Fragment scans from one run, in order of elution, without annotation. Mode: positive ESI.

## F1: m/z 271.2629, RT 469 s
90.065 15
113.134 10
133.046 11
153.119 14
159.135 9
181.158 13
204.987 14
213.185 13
215.207 16
233.998 3
251.236 18
252.974 18
253.239 12
253.261 10
255.155 16
271.260 100

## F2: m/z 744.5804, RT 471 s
89.063 20
115.075 37
117.094 20
140.068 25
225.260 20
266.058 14
287.021 13
287.203 16
358.341 14
361.730 17
361.797 15
462.905 19
563.386 16
641.426 13
648.724 15
725.625 15
727.551 29
744.582 100

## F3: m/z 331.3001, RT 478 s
79.020 11
95.012 3
135.080 10
162.913 13
200.988 12
255.211 10
285.108 8
290.838 12
313.290 16
331.305 100

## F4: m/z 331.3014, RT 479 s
84.088 56
117.072 98
145.100 63
240.273 50
261.218 45
294.278 61
312.225 44
312.978 81
313.013 26
313.269 39
313.351 71
315.066 100
325.046 10

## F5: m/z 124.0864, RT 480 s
123.090 9
124.040 16
124.087 100

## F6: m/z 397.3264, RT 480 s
136.990 25
173.152 17
178.058 21
184.893 20
244.178 18
260.122 27
351.000 31
351.839 17
367.196 18
369.191 17
372.203 14
397.329 100

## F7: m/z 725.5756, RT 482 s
129.125 16
131.106 100
145.120 44
149.122 17
161.118 15
203.166 39
217.177 33
221.176 30
233.180 16
275.217 61
329.315 15
347.281 40
358.230 15
419.345 17
563.446 26
656.411 16
722.996 19
725.583 78

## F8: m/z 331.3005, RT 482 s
77.008 97
145.108 97
202.879 100
229.102 92
297.275 70
313.290 50
313.708 26
326.909 86
329.188 73
329.288 38

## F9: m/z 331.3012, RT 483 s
95.014 26
133.085 29
149.091 26
262.135 28
283.075 14
308.898 16
313.291 30
331.300 100

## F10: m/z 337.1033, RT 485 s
124.034 25
215.103 22
304.304 15
311.906 12
335.221 12
337.100 100

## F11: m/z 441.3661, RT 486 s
90.976 35
191.181 31
211.144 27
214.183 30
215.171 47
229.195 44
242.207 100
261.220 27
270.245 89
271.253 67
286.985 12
298.269 39
299.283 22
385.817 14
393.377 21
411.300 30
423.323 34
424.986 16

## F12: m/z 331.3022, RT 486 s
147.085 5
149.095 10
175.115 6
253.291 10
257.244 3
276.871 7
284.817 12
313.297 18
313.332 2
331.303 100

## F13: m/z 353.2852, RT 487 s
101.060 34
149.062 24
172.048 36
197.781 4
207.018 23
234.075 15
284.910 24
313.289 11
331.300 100
333.817 7
334.838 22
351.201 26
351.251 24
351.292 47
353.281 81

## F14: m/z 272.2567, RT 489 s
104.068 4
106.036 2
111.120 6
116.984 10
167.872 7
180.081 6
225.216 5
270.313 5
272.258 100

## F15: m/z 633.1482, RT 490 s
87.044 4
249.880 3
299.060 3
301.053 5
357.065 5
359.238 3
372.095 4
373.103 7
373.126 5
374.099 3
376.886 3
418.343 3
432.260 3
470.752 3
578.771 6
631.151 4
631.479 10
633.155 100

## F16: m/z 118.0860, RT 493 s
118.086 100

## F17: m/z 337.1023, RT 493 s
245.138 6
271.845 6
335.181 14
337.106 100

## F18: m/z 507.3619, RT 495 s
99.079 7
184.891 8
194.028 7
195.098 8
223.132 5
229.142 7
300.194 8
362.771 5
371.187 6
390.917 8
404.257 5
469.796 4
481.102 5
488.703 3
488.813 4
489.393 4
489.800 7
507.367 100

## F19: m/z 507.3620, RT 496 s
107.965 22
196.117 20
225.120 26
254.290 14
283.122 22
298.277 26
322.855 21
361.817 6
369.300 18
389.425 20
437.754 21
448.200 14
462.744 20
505.298 18
505.356 26
507.367 100

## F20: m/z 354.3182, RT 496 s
95.017 26
97.103 27
103.073 5
121.070 28
301.252 48
313.281 21
329.831 28
331.305 100
332.296 28
332.322 21
333.293 18
334.214 19
348.909 17
349.311 35
350.698 13
350.798 6
352.155 9
354.318 67

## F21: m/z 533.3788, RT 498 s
191.183 8
195.098 16
251.132 11
261.129 8
291.251 10
294.232 10
311.258 6
330.110 9
362.785 14
393.334 11
402.720 13
470.710 4
471.370 4
491.004 11
513.413 7
531.444 13
531.501 6
533.385 100

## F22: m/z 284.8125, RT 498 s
192.873 54
230.889 100
246.899 56
257.112 84
261.886 47
266.132 76
267.211 99
279.902 50

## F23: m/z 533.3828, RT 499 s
86.103 35
163.905 23
179.121 33
181.126 38
229.144 18
237.216 24
282.277 18
340.295 24
350.831 24
420.796 13
489.716 27
496.940 11
533.375 100

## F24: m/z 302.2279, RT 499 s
152.830 60
162.905 91
162.931 23
219.061 45
244.860 21
245.029 21
245.131 22
245.791 13
251.908 49
277.930 70
280.893 38
281.905 100
300.309 51

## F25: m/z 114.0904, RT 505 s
113.077 28
114.013 11
114.066 5
114.093 100

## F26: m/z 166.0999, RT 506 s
120.081 12
124.084 15
148.961 9
166.097 100

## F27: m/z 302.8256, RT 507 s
91.049 64
158.964 45
162.903 37
163.978 63
184.889 55
216.928 47
243.120 52
243.879 38
257.230 9
271.918 21
280.905 43
282.899 60
298.931 33
301.154 100

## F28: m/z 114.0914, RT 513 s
114.071 26
114.093 100
114.154 5

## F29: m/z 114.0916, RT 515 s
113.074 32
114.053 4
114.093 100

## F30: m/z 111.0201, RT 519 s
88.002 70
100.955 100

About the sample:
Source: Homo sapiens
MS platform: maXis
Clinical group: healthy
Extract: ethanol-water 1:1
Material: facial skin swab
Method: C18 reverse phase, ESI positive, maXis
Project: Shiseido skin samples
MassIVE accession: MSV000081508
